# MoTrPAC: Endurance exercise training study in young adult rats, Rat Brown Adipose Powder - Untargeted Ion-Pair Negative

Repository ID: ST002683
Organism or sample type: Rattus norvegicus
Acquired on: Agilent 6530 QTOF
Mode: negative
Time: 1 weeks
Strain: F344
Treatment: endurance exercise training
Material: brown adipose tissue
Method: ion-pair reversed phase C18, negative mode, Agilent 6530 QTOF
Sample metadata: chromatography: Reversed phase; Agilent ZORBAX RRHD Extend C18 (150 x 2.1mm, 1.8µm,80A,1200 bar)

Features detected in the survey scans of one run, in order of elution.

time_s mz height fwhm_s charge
850 1038.985 3.9e3 28 -
850 1152.992 3.6e3 14 -
850 1134.995 3.5e3 26 -
850 1195.001 3.5e3 25 -
850 1188.998 3.5e3 28 -
850 1082.004 3.1e3 37 -
850 1084.992 3.1e3 25 1
850 1078.994 2.9e3 29 -
850 468.264 2.9e3 30 -
850 1008.987 2.8e3 20 -
850 990.988 2.7e3 21 -
850 1020.990 2.7e3 28 -
851 1081.666 9.4e3 16 -
851 1016.247 6.5e3 7 1
851 952.996 5.0e3 22 -
851 1154.992 3.3e3 12 -
851 1092.993 3.3e3 26 -
851 1112.997 3.2e3 26 -
851 1094.992 3.1e3 26 -
851 1102.993 3.1e3 22 -
851 1071.994 2.7e3 10 -
851 1102.009 2.5e3 6 -
852 911.720 1.2e4 17 -
852 132.918 5.2e3 45 -
852 484.254 4.7e3 22 -
852 328.185 4.6e3 39 -
852 1165.001 3.8e3 29 -
852 1138.995 3.6e3 23 -
852 1090.994 3.5e3 28 -
852 1114.995 3.4e3 20 -
852 1196.998 3.3e3 24 -
852 1054.991 3.3e3 8 -
852 1118.995 3.3e3 26 -
852 1104.998 3.3e3 28 -
852 1156.997 3.1e3 30 -
852 1096.991 3.1e3 20 -
852 1108.995 2.9e3 29 -
852 1046.989 2.9e3 20 -
852 1022.989 2.8e3 28 -
852 1010.990 2.7e3 24 -
853 564.267 1.0e4 5 1
853 694.923 4.2e3 5 -
853 1190.998 3.4e3 25 -
853 1174.996 3.4e3 27 -
853 1193.001 3.4e3 31 -
853 1185.001 3.4e3 31 -
853 1124.991 3.3e3 25 -
853 1106.992 3.2e3 29 -
853 1108.982 3.1e3 6 -
853 1030.988 2.7e3 25 -
853 1016.992 2.7e3 28 -
853 1018.990 2.5e3 21 -
854 1166.639 8.0e3 16 -
854 283.123 5.0e3 8 -
854 553.274 3.9e3 4 1
854 1150.999 3.4e3 24 -
854 1088.987 3.3e3 14 -
854 1172.997 3.2e3 27 -
854 1076.992 2.9e3 21 -
854 1034.989 2.8e3 27 -
854 1064.988 2.7e3 10 -
854 1030.003 2.5e3 17 -
854 1124.151 2.4e3 15 -
855 996.693 1.1e4 17 1
855 1100.996 3.7e3 23 -
855 1126.994 3.4e3 25 -
855 1122.008 3.2e3 36 -
855 1144.997 3.1e3 28 -
855 1060.993 3.1e3 27 -
855 1128.993 3.1e3 26 -
855 1176.999 3.0e3 26 -
855 1014.987 2.7e3 24 -
855 1050.991 2.7e3 23 -
855 958.980 2.5e3 10 -
856 1122.967 4.3e3 17 -
856 1196.013 4.1e3 29 -
856 1110.998 3.4e3 30 -
856 1058.002 3.3e3 38 1
856 1166.996 3.2e3 31 -
856 1040.990 3.2e3 27 -
856 1136.007 3.1e3 35 -
856 1088.005 3.1e3 34 -
856 1072.992 3.0e3 24 -
856 1158.996 3.0e3 24 -
856 1080.988 3.0e3 29 -
856 1052.991 2.9e3 25 -
856 992.986 2.5e3 33 -
856 998.984 2.5e3 19 1
856 1012.991 2.4e3 31 -
857 494.256 8.4e3 5 -
857 992.253 8.4e3 7 1
857 572.286 6.5e3 29 -
857 516.230 4.4e3 5 -
857 1162.997 3.8e3 27 -
857 1080.007 3.4e3 27 -
857 1070.992 3.4e3 33 -
857 1068.993 3.4e3 26 -
857 1160.995 3.3e3 30 1
857 1186.009 3.2e3 32 1
857 1016.000 3.2e3 30 -
857 1062.989 2.9e3 29 -
857 1094.006 2.9e3 32 -
857 993.995 2.9e3 32 -
857 1026.063 2.8e3 6 -
857 1014.234 2.8e3 7 1
857 295.214 2.6e3 5 -
857 1026.986 2.6e3 29 -
857 971.999 2.4e3 37 -
857 856.123 2.4e3 5 -
857 954.989 2.4e3 22 -
858 316.906 8.6e3 22 -
858 434.267 7.4e3 6 1
858 1037.985 5.2e3 30 -
858 1152.010 3.5e3 33 -
858 1130.994 3.2e3 23 -
858 1194.010 3.1e3 35 -
858 1134.005 3.1e3 32 -
858 1154.009 3.1e3 34 -
858 946.213 3.0e3 16 1
858 1036.992 2.8e3 25 -
858 686.178 2.6e3 6 -
858 455.295 2.5e3 4 -
859 1182.009 3.6e3 27 1
859 1120.993 3.4e3 29 -
859 1060.004 3.4e3 17 -
859 1098.002 3.4e3 31 1
859 1104.005 3.4e3 33 -
859 1116.006 3.3e3 31 1
859 1158.008 3.3e3 35 -
859 1074.004 3.3e3 32 -
859 997.999 3.2e3 13 -
859 1168.009 3.2e3 33 -
859 1092.005 3.1e3 34 -
859 1034.003 3.0e3 35 -
859 1018.002 3.0e3 34 -
859 976.983 2.7e3 13 1
859 984.979 2.4e3 31 -
860 266.200 5.9e3 6 -
860 329.192 4.1e3 6 -
860 953.998 3.4e3 33 -
860 1042.000 3.4e3 34 1
860 1048.001 3.2e3 32 -
860 1052.000 3.2e3 39 -
860 1001.997 3.2e3 33 -
860 1150.009 3.2e3 33 -
860 1032.003 3.2e3 38 -
860 1126.004 3.1e3 34 -
860 1172.007 3.0e3 35 -
860 1003.993 2.9e3 29 -
860 1023.998 2.8e3 31 -
860 987.994 2.8e3 33 -
860 527.294 2.7e3 4 -
860 975.996 2.6e3 36 -
860 945.995 2.4e3 28 -
861 972.231 8.5e3 7 1
861 1140.003 3.5e3 39 -
861 1146.994 3.5e3 27 1
861 1146.008 3.4e3 34 -
861 1070.004 3.4e3 24 -
861 1160.006 3.4e3 33 -
861 1072.006 3.3e3 34 -
861 1090.005 3.3e3 36 -
861 992.000 3.3e3 22 -
861 1009.997 3.3e3 30 -
861 1178.013 3.2e3 39 -
861 1132.008 3.2e3 30 -
861 1066.004 3.1e3 38 -
861 1155.003 3.0e3 17 1
861 1164.010 3.0e3 39 -
861 1011.999 3.0e3 36 -
861 1027.999 2.9e3 37 -
861 1088.994 2.7e3 15 -
861 950.982 2.6e3 20 -
861 961.993 2.6e3 30 -
862 744.924 6.4e3 4 -
862 1142.010 3.8e3 32 -
862 1174.006 3.6e3 35 -
862 1128.006 3.4e3 33 -
862 1168.996 3.3e3 23 -
862 1124.004 3.3e3 38 -
862 1138.007 3.2e3 37 -
862 1056.990 3.2e3 26 -
862 1106.007 3.2e3 39 -
862 1198.012 3.1e3 40 -
862 1102.002 3.1e3 32 -
862 1021.993 3.1e3 19 -
862 1108.008 3.1e3 32 -
862 1066.990 3.0e3 29 1
862 1064.004 2.9e3 37 -
862 994.218 2.8e3 6 -
862 970.001 2.8e3 19 -
862 981.989 2.6e3 39 -
862 943.991 2.6e3 35 -
863 538.276 8.2e3 5 1
863 560.257 6.1e3 7 1
863 1130.010 3.7e3 29 -
863 1078.002 3.3e3 38 -
863 605.033 3.2e3 4 -
863 1036.002 3.0e3 35 -
863 472.310 3.0e3 8 -
863 690.007 2.8e3 4 -
863 1190.010 2.7e3 38 -
863 859.970 2.7e3 9 -
863 774.982 2.5e3 5 -
864 529.330 1.1e4 5 1
864 350.111 7.3e3 4 -
864 567.293 4.3e3 5 1
864 544.256 4.1e3 17 -
864 435.084 3.8e3 4 -
864 1144.007 3.4e3 35 -
864 1054.007 3.3e3 24 -
864 1120.009 3.3e3 39 -
864 1112.010 3.3e3 37 -
864 1076.003 3.1e3 30 -
864 995.988 3.0e3 35 -
864 307.145 2.9e3 4 -
864 1046.001 2.9e3 36 -
864 1013.999 2.9e3 32 -
864 1166.012 2.9e3 22 -
864 1005.997 2.9e3 31 -
864 973.995 2.6e3 33 -
864 1153.009 2.6e3 12 -
864 933.995 2.5e3 33 -
865 440.142 6.4e3 6 1
865 1018.274 4.1e3 7 1
865 1114.008 3.2e3 39 -
865 1096.004 3.1e3 36 -
865 1056.002 3.0e3 36 -
865 1110.006 3.0e3 37 -
865 977.979 2.9e3 7 1
865 494.307 2.9e3 21 -
865 397.123 2.9e3 6 -
865 1050.002 2.9e3 41 -
865 967.997 2.6e3 18 -
865 951.995 2.6e3 35 -
865 963.994 2.4e3 39 -
866 503.296 8.3e3 5 -
866 389.293 7.9e3 38 1
866 309.141 6.6e3 14 1
866 1084.004 3.4e3 35 -
866 1180.013 3.3e3 38 -
866 1039.999 3.2e3 32 -
866 566.291 3.2e3 4 -
866 1026.000 3.1e3 9 -
866 1192.009 2.9e3 35 -
866 573.289 2.6e3 27 -
866 1022.003 2.6e3 35 -
866 957.999 2.5e3 32 1
866 965.997 2.5e3 32 -
867 948.237 1.1e4 7 1
867 520.267 9.1e3 6 1
867 1061.914 5.8e3 10 -
867 379.141 4.5e3 8 -
867 970.218 3.4e3 7 1
867 1020.000 3.0e3 32 -
867 1086.008 3.0e3 27 -
867 1043.998 2.9e3 33 -
867 648.312 2.8e3 4 -
867 947.995 2.4e3 22 -
868 806.986 1.2e4 10 1
868 503.362 9.3e3 5 1
868 976.941 7.8e3 8 -
868 787.219 6.9e3 7 1
868 702.245 6.9e3 7 -
868 617.270 6.7e3 7 1
868 957.167 5.8e3 8 1
868 872.193 5.7e3 8 1
868 595.290 5.6e3 7 1
868 1042.141 4.9e3 8 -
868 723.011 4.0e3 12 -
868 365.219 3.5e3 4 -
868 1188.010 3.4e3 33 -
868 542.254 3.1e3 6 -
868 1007.997 2.9e3 32 -
868 1013.991 2.5e3 10 -
868 251.192 2.4e3 4 -
869 891.964 9.9e3 10 1
869 1127.112 3.7e3 8 1
869 1170.011 3.3e3 35 -
869 1061.996 3.1e3 35 -
869 354.211 2.7e3 4 -
870 794.923 7.1e3 4 -
870 1146.886 4.6e3 11 -
870 472.322 4.6e3 4 -
870 243.188 3.5e3 4 -
870 1176.010 3.3e3 38 -
870 1184.009 3.1e3 33 -
870 402.280 3.0e3 38 -
870 969.999 2.4e3 17 -
871 1069.997 3.1e3 18 -
871 143.985 2.9e3 39 -
871 1059.999 2.4e3 22 -
872 388.232 9.3e3 5 -
872 291.186 4.6e3 5 -
872 1066.276 4.2e3 6 1
873 1044.297 1.3e4 6 1
873 586.280 9.1e3 4 -
873 501.302 3.7e3 5 -
873 671.253 3.0e3 4 -
873 841.200 2.6e3 4 -
873 399.307 2.4e3 40 -
874 581.314 5.5e3 5 -
874 498.326 5.1e3 6 -
874 489.349 5.0e3 18 -
874 756.225 4.0e3 5 -
874 283.254 3.9e3 14 -
874 494.315 3.4e3 23 -
874 295.218 3.1e3 6 -
874 1025.995 2.8e3 13 -
875 768.210 1.1e4 5 1
875 611.361 6.5e3 10 1
875 974.260 6.0e3 13 1
875 283.229 4.8e3 5 -
875 938.160 4.5e3 5 1
875 998.255 3.3e3 8 1
875 1023.131 3.1e3 5 -
875 1193.082 2.5e3 5 -
875 1108.101 2.5e3 7 -
876 529.315 7.9e3 6 1
876 853.185 7.2e3 5 -
876 1160.909 3.2e3 11 -
877 905.983 7.8e3 13 1
877 279.156 6.8e3 7 -
877 990.963 6.3e3 14 -
877 1075.948 3.8e3 8 -
877 995.403 3.3e3 4 -
877 565.312 2.9e3 7 -
877 773.178 2.8e3 4 -
878 745.444 1.1e4 6 -
878 279.154 1.1e4 6 -
878 227.195 1.1e4 6 -
878 505.328 1.0e4 7 1
878 518.253 8.5e3 4 1
878 808.570 8.1e3 20 1
878 567.087 6.5e3 10 1
878 767.425 4.9e3 6 -
878 280.148 4.6e3 39 -
878 754.499 4.5e3 5 -
878 737.036 4.2e3 11 -
878 688.203 4.0e3 4 -
878 527.309 3.5e3 8 -
878 374.154 2.8e3 9 -
878 991.982 2.7e3 21 -
879 730.281 1.3e4 9 1
879 393.159 9.8e3 9 1
879 557.413 9.0e3 5 -
879 482.112 7.9e3 10 -
879 624.328 7.4e3 9 -
879 398.135 5.5e3 9 -
879 570.309 3.7e3 20 1
881 734.394 5.1e3 4 -
881 652.064 4.1e3 12 -
881 822.012 2.8e3 11 1
881 979.456 2.4e3 6 -
882 815.256 1.2e4 9 -
882 1000.280 1.1e4 7 1
882 900.234 8.6e3 9 1
882 1020.306 7.8e3 5 -
882 985.206 7.3e3 9 1
882 824.531 5.8e3 7 -
882 1070.180 5.5e3 9 1
882 494.279 4.7e3 23 -
882 625.329 4.0e3 6 -
882 483.111 3.1e3 12 -
882 597.283 2.9e3 6 -
882 730.596 2.7e3 15 -
882 752.474 2.6e3 6 -
882 817.259 2.5e3 8 -
883 397.215 7.2e3 5 -
883 580.321 3.2e3 8 -
883 568.089 2.6e3 7 -
885 579.293 8.9e3 7 -
885 643.272 6.9e3 5 -
885 953.423 5.0e3 11 -
885 1038.400 4.4e3 7 -
887 571.853 7.6e3 7 -
887 486.876 6.7e3 8 -
887 741.808 5.0e3 7 -
887 489.365 4.4e3 9 1
887 231.943 3.6e3 16 -
887 826.785 3.5e3 7 -
888 544.277 1.3e4 7 1
888 765.241 8.0e3 5 -
888 401.899 7.5e3 8 -
888 656.831 6.8e3 7 -
888 557.428 6.0e3 7 1
888 1046.347 4.6e3 7 1
888 546.296 3.6e3 12 -
888 996.742 2.8e3 7 -
890 835.049 5.2e3 12 1
890 694.234 4.1e3 5 -
890 610.261 3.7e3 6 -
890 920.026 3.4e3 14 -
890 829.296 3.2e3 5 -
890 864.189 2.4e3 10 -
891 580.117 1.2e4 12 1
891 410.237 1.1e4 5 1
891 531.274 1.1e4 5 1
891 665.094 9.6e3 12 -
891 407.187 7.2e3 11 1
